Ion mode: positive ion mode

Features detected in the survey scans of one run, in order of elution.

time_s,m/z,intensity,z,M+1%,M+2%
933,658.618,3.6e1,-,-,-
933,577.548,3.5e1,-,-,-
933,628.577,3.3e1,-,-,-
933,223.992,2.9e1,-,-,-
933,583.588,2.3e1,-,-,-
933,492.455,2.1e1,-,-,-
933,512.522,4.5e1,-,-,-
933,649.647,2.8e1,-,-,-
933,482.473,2.7e1,-,-,-
933,525.518,2.7e1,-,-,-
933,611.632,2.4e1,-,-,-
933,493.241,2.3e1,-,-,-
933,561.509,2.2e1,-,-,-
934,186.983,4.7e1,-,-,-
934,146.979,2.7e1,-,-,-
934,629.575,2.3e1,-,-,-
934,570.588,2.2e1,-,-,-
934,524.521,4.8e1,-,-,-
934,616.576,4.6e1,-,-,-
934,568.578,4.5e1,-,-,-
934,508.484,4.4e1,-,-,-
934,337.268,4.1e1,-,-,-
934,165.992,3.1e1,-,-,-
934,642.591,3.0e1,-,-,-
934,413.261,2.6e1,-,-,-
934,572.517,2.5e1,-,-,-
934,518.469,2.4e1,-,-,-
935,624.636,5.0e1,-,-,-
935,588.542,4.4e1,-,-,-
935,511.500,2.6e1,-,-,-
935,537.511,2.4e1,-,-,-
935,626.646,2.2e1,-,-,-
935,608.606,6.7e1,-,-,-
935,649.406,5.1e1,-,-,-
935,633.607,3.4e1,-,-,-
935,142.989,3.1e1,-,-,-
935,700.662,2.7e1,-,-,-
936,633.415,7.6e1,1,56,-
936,615.398,6.9e1,-,-,-
936,549.513,3.1e1,-,-,-
936,661.635,2.5e1,-,-,-
936,575.531,2.4e1,-,-,-
936,313.269,6.8e1,-,-,-
936,550.529,6.4e1,-,-,-
936,636.637,5.3e1,-,-,-
936,610.618,4.7e1,-,-,-
936,512.513,4.3e1,-,-,-
936,630.599,3.3e1,-,-,-
936,316.203,3.0e1,-,-,-
936,665.405,3.0e1,-,-,-
936,647.635,2.8e1,-,-,-
936,435.284,2.6e1,-,-,-
936,603.420,2.5e1,-,-,-
936,700.678,2.3e1,-,-,-
936,612.645,2.1e1,-,-,-
937,592.567,6.5e1,-,-,-
937,383.263,6.1e1,-,-,-
937,616.409,5.3e1,-,-,-
937,588.551,5.3e1,-,-,-
937,144.981,5.3e1,-,-,-
937,614.560,3.4e1,1,62,-
937,223.987,3.2e1,-,-,-
937,467.280,3.1e1,-,-,-
937,556.567,3.0e1,-,-,-
937,494.463,2.8e1,-,-,-
937,639.656,2.3e1,-,-,-
937,522.500,5.8e1,-,-,-
937,932.636,3.9e1,-,-,-
937,586.533,3.3e1,-,-,-
937,690.685,3.1e1,-,-,-
937,542.549,2.7e1,-,-,-
937,663.659,2.5e1,-,-,-
938,692.691,3.2e1,-,-,-
938,528.550,3.0e1,-,-,-
938,714.682,2.4e1,-,-,-
938,441.296,2.4e1,-,-,-
938,644.610,3.5e1,-,-,-
938,607.595,3.5e1,-,-,-
938,652.671,3.3e1,-,-,-
938,598.513,2.5e1,-,-,-
939,666.690,4.1e1,-,-,-
939,551.529,3.9e1,-,-,-
939,182.965,3.5e1,-,-,-
939,535.502,3.0e1,-,-,-
939,337.273,2.9e1,-,-,-
939,541.544,2.7e1,-,-,-
939,698.651,2.2e1,-,-,-
939,510.493,5.2e1,-,-,-
939,664.669,4.6e1,-,-,-
939,638.647,4.5e1,-,-,-
939,623.635,3.4e1,-,-,-
939,498.492,3.3e1,-,-,-
939,637.640,2.9e1,-,-,-
939,704.705,2.4e1,-,-,-
940,933.626,2.4e1,-,-,-
940,338.341,6.5e1,-,-,-
940,406.327,5.7e1,-,-,-
940,574.535,5.0e1,-,-,-
940,672.633,3.1e1,-,-,-
940,115.962,2.6e1,-,-,-
941,531.404,8.6e1,-,-,-
941,524.512,6.0e1,-,-,-
941,635.620,3.6e1,-,-,-
941,581.572,3.5e1,-,-,-
941,537.514,3.2e1,-,-,-
941,718.709,2.7e1,-,-,-
941,528.537,2.5e1,-,-,-
941,620.608,7.5e1,-,-,-
941,596.604,5.3e1,-,-,-
941,595.593,4.0e1,-,-,-
941,496.481,3.5e1,-,-,-
941,506.457,3.4e1,-,-,-
941,651.652,2.8e1,-,-,-
942,540.547,6.6e1,-,-,-
942,536.518,5.9e1,-,-,-
942,186.981,3.8e1,-,-,-
942,612.468,2.6e1,-,-,-
942,509.469,2.3e1,-,-,-
942,584.519,2.2e1,-,-,-
942,626.658,2.1e1,-,-,-
942,604.581,6.6e1,-,-,-
942,660.638,5.0e1,-,-,-
942,313.274,4.6e1,-,-,-
942,702.678,3.2e1,-,-,-
942,532.486,3.1e1,-,-,-
942,587.538,2.4e1,-,-,-
943,636.643,6.1e1,-,-,-
943,648.651,5.5e1,-,-,-
943,646.627,5.3e1,-,-,-
943,658.626,3.7e1,-,-,-
943,666.671,3.3e1,-,-,-
943,625.633,3.0e1,-,-,-
943,623.646,2.8e1,-,-,-
943,686.649,2.6e1,-,-,-
943,564.545,8.6e1,-,-,-
943,647.614,2.6e1,-,-,-
943,544.486,2.1e1,-,-,-
944,589.543,3.8e1,-,-,-
944,690.684,3.6e1,-,-,-
944,686.667,3.1e1,-,-,-
944,561.519,2.6e1,-,-,-
944,542.572,2.4e1,-,-,-
944,535.504,2.3e1,-,-,-
944,664.666,4.7e1,-,-,-
944,649.639,3.9e1,-,-,-
944,621.613,3.8e1,-,-,-
944,614.566,3.7e1,-,-,-
944,553.556,3.3e1,-,-,-
944,572.517,3.1e1,-,-,-
944,531.272,3.0e1,-,-,-
944,103.955,2.6e1,-,-,-
945,365.265,9.0e1,1,27,-
945,576.544,6.7e1,-,-,-
945,593.581,4.5e1,-,-,-
945,541.546,3.7e1,-,-,-
945,600.549,3.5e1,-,-,-
945,675.657,3.2e1,-,-,-
945,482.469,2.8e1,-,-,-
945,657.613,2.3e1,-,-,-
945,682.640,2.1e1,-,-,-
945,538.531,7.7e1,-,-,-
945,562.531,7.0e1,1,50,-
945,568.583,6.8e1,-,-,-
945,662.661,5.1e1,-,-,-
945,526.524,5.0e1,-,-,-
945,645.598,3.7e1,-,-,-
945,498.492,3.2e1,-,-,-
945,633.617,2.6e1,-,-,-
945,142.994,2.5e1,-,-,-
945,427.302,2.3e1,-,-,-
946,599.410,6.6e1,-,-,-
946,662.651,5.2e1,-,-,-
946,243.882,4.1e1,-,-,-
946,492.449,2.2e1,-,-,-
946,471.251,6.4e1,-,-,-
946,485.341,4.8e1,-,-,-
946,644.602,4.7e1,1,54,-
946,782.572,4.3e1,-,-,-
946,182.965,3.6e1,-,-,-
946,575.527,2.9e1,-,-,-
946,716.700,2.9e1,-,-,-
946,704.691,2.9e1,-,-,-
947,354.193,8.8e1,-,-,-
947,471.246,7.2e1,-,-,-
947,406.321,4.7e1,-,-,-
947,223.992,3.1e1,-,-,-
947,661.642,3.0e1,-,-,-
947,355.189,2.9e1,-,-,-
947,783.556,2.5e1,-,-,-
947,939.593,2.1e1,-,-,-
947,550.532,7.7e1,-,-,-
947,608.608,6.9e1,-,-,-
947,632.610,5.8e1,-,-,-
947,610.625,5.2e1,-,-,-
947,650.654,5.1e1,-,-,-
947,581.575,4.7e1,-,-,-
947,678.680,4.4e1,-,-,-
947,413.263,3.6e1,-,-,-
947,493.223,3.4e1,-,-,-
947,631.599,3.4e1,-,-,-
947,494.466,3.0e1,-,-,-
947,700.676,2.7e1,-,-,-
947,584.607,2.5e1,-,-,-
947,165.990,2.4e1,-,-,-
948,604.571,6.7e1,-,-,-
948,529.369,4.7e1,-,-,-
948,628.573,3.3e1,-,-,-
948,615.563,3.1e1,-,-,-
948,712.655,2.5e1,-,-,-
948,715.203,2.2e1,-,-,-
948,622.616,7.3e1,-,-,-
948,646.617,5.3e1,-,-,-
948,600.541,3.8e1,-,-,-
948,672.644,3.7e1,1,51,-
948,555.562,3.5e1,-,-,-
948,528.544,2.9e1,-,-,-
948,706.704,2.5e1,-,-,-
948,587.525,2.5e1,-,-,-
949,534.501,5.7e1,-,-,-
949,520.483,4.3e1,-,-,-
949,617.580,3.5e1,-,-,-
949,597.608,2.6e1,-,-,-
949,696.635,2.5e1,-,-,-
949,611.635,2.5e1,-,-,-
949,337.269,2.2e1,-,-,-
949,567.562,4.8e1,-,-,-
949,186.980,4.0e1,-,-,-
949,593.585,3.8e1,-,-,-
949,635.637,3.8e1,-,-,-
949,589.550,3.1e1,-,-,-
949,643.594,2.5e1,-,-,-
950,568.574,7.0e1,-,-,-
950,624.648,5.2e1,-,-,-
950,644.613,5.1e1,-,-,-
950,588.551,4.8e1,-,-,-
950,243.887,4.1e1,-,-,-
950,691.688,2.2e1,-,-,-
950,505.250,2.2e1,-,-,-
950,441.307,6.7e1,1,44,-
950,524.517,5.9e1,-,-,-
950,609.613,3.8e1,-,-,-
950,689.497,3.1e1,-,-,-
950,514.531,2.5e1,-,-,-
950,511.497,2.2e1,-,-,-
951,184.985,6.4e1,-,-,-
951,607.598,4.8e1,-,-,-
951,563.537,4.3e1,-,-,-
951,553.545,4.2e1,-,-,-
951,506.460,2.8e1,-,-,-
951,592.582,7.6e1,-,-,-
951,588.543,5.1e1,-,-,-
951,638.658,4.8e1,-,-,-
951,338.343,4.6e1,-,-,-
951,663.660,3.3e1,-,-,-
951,718.712,3.1e1,-,-,-
951,631.591,3.0e1,-,-,-
951,583.602,2.4e1,-,-,-
951,720.726,2.2e1,-,-,-
951,527.423,2.1e1,-,-,-
952,580.579,8.1e1,-,-,-
952,536.513,6.3e1,-,-,-
952,593.574,4.9e1,-,-,-
952,621.602,4.2e1,-,-,-
952,506.468,2.7e1,-,-,-
952,406.333,2.5e1,-,-,-
952,552.548,8.4e1,-,-,-
952,617.420,7.5e1,-,-,-
952,485.344,4.8e1,-,-,-
952,508.475,4.4e1,-,-,-
952,313.268,3.6e1,-,-,-
952,569.592,3.3e1,-,-,-
952,634.415,2.1e1,-,-,-
953,616.577,5.3e1,-,-,-
953,674.651,4.9e1,-,-,-
953,551.532,4.6e1,-,-,-
953,570.581,3.6e1,-,-,-
953,616.400,2.8e1,-,-,-
953,313.273,2.6e1,-,-,-
953,621.435,2.5e1,-,-,-
953,611.625,2.4e1,-,-,-
953,341.189,2.3e1,-,-,-
953,827.486,4.5e1,-,-,-
953,651.656,4.0e1,-,-,-
953,633.602,3.9e1,-,-,-
953,633.419,3.4e1,-,-,-
953,498.500,3.3e1,-,-,-
953,532.482,3.2e1,-,-,-
953,586.527,3.0e1,-,-,-
953,584.419,2.7e1,-,-,-
954,737.474,8.4e1,1,59,-
954,648.638,7.1e1,-,-,-
954,630.594,5.6e1,-,-,-
954,380.211,5.3e1,1,35,-
954,471.242,5.1e1,-,-,-
954,560.513,4.6e1,1,46,-
954,690.673,4.0e1,-,-,-
954,419.299,2.2e1,-,-,-
954,554.564,6.9e1,-,-,-
954,397.295,4.8e1,-,-,-
954,621.619,4.1e1,-,-,-
954,575.534,3.8e1,-,-,-
954,716.690,2.6e1,-,-,-
954,657.601,2.4e1,-,-,-
954,684.622,2.3e1,-,-,-
954,495.470,2.2e1,-,-,-
955,622.626,6.8e1,-,-,-
955,607.588,4.9e1,-,-,-
955,702.677,3.7e1,-,-,-
955,494.469,3.1e1,-,-,-
955,182.960,2.7e1,-,-,-
955,712.670,2.6e1,-,-,-
955,706.721,2.3e1,-,-,-
955,527.538,2.3e1,-,-,-
955,441.311,8.0e1,-,-,-
955,590.559,7.7e1,-,-,-
955,610.616,5.5e1,-,-,-
955,662.654,5.0e1,-,-,-
955,598.619,2.7e1,-,-,-
955,684.636,2.7e1,-,-,-
955,587.538,2.6e1,-,-,-
955,612.631,2.1e1,-,-,-
955,521.476,2.1e1,-,-,-
956,578.560,8.6e1,1,56,-
956,634.622,7.7e1,1,47,-
956,576.543,7.6e1,-,-,-
956,550.531,7.0e1,-,-,-
956,523.357,5.6e1,-,-,-
956,397.287,5.0e1,-,-,-
956,678.677,4.2e1,-,-,-
956,354.371,2.8e1,-,-,-
956,549.521,2.7e1,-,-,-
956,808.559,2.4e1,-,-,-
956,556.585,2.3e1,-,-,-
956,636.632,7.8e1,-,-,-
956,611.472,5.8e1,-,-,-
956,773.512,5.1e1,1,67,-
956,581.583,4.8e1,-,-,-
956,821.482,3.1e1,-,-,-
956,563.528,3.1e1,-,-,-
956,665.678,2.7e1,-,-,-
956,226.952,2.4e1,-,-,-
957,622.617,7.2e1,-,-,-
957,636.643,6.2e1,-,-,-
957,644.602,5.5e1,-,-,-
957,660.629,4.9e1,-,-,-
957,565.549,4.6e1,-,-,-
957,605.580,4.3e1,-,-,-
957,626.551,2.6e1,-,-,-
957,673.637,2.5e1,-,-,-
957,528.551,2.3e1,-,-,-
957,215.125,2.2e1,-,-,-
957,568.579,6.5e1,1,41,-
957,596.608,5.7e1,-,-,-
957,676.659,4.5e1,-,-,-
957,547.494,2.3e1,-,-,-
958,576.549,6.1e1,-,-,-
958,650.650,5.9e1,-,-,-
958,184.988,5.8e1,-,-,-
958,581.576,4.8e1,-,-,-
958,595.595,4.3e1,-,-,-
958,937.574,2.2e1,1,59,-
958,654.585,2.1e1,-,-,-
958,566.562,9.4e1,-,-,-
958,614.556,5.2e1,-,-,-
958,656.617,3.7e1,-,-,-
958,586.536,3.4e1,-,-,-
958,537.519,3.1e1,-,-,-
958,532.483,3.1e1,-,-,-
958,583.599,2.9e1,-,-,-
958,113.014,2.8e1,-,-,-
958,494.463,2.6e1,-,-,-
958,338.338,2.6e1,-,-,-
958,273.168,2.4e1,-,-,-
958,698.652,2.3e1,-,-,-
959,618.416,7.5e1,-,-,-
959,435.289,4.4e1,-,-,-
959,569.373,3.3e1,-,-,-
959,529.373,2.9e1,-,-,-
959,186.980,2.6e1,-,-,-
959,592.575,9.4e1,-,-,-
959,615.406,7.7e1,-,-,-
959,616.414,7.1e1,-,-,-
959,591.559,4.9e1,-,-,-
959,560.514,4.4e1,-,-,-
959,652.669,4.4e1,-,-,-
959,181.122,4.3e1,-,-,-
959,661.416,4.3e1,-,-,-
959,317.211,4.2e1,-,-,-
959,650.417,4.2e1,-,-,-
959,647.622,3.8e1,-,-,-
959,634.407,2.9e1,-,-,-
959,435.282,2.9e1,-,-,-
959,631.402,2.3e1,-,-,-
960,616.405,6.3e1,-,-,-
960,520.487,3.0e1,-,-,-
960,493.229,2.5e1,-,-,-
960,691.672,2.5e1,-,-,-
960,381.245,2.1e1,-,-,-
960,582.588,6.3e1,-,-,-
960,641.589,3.8e1,-,-,-
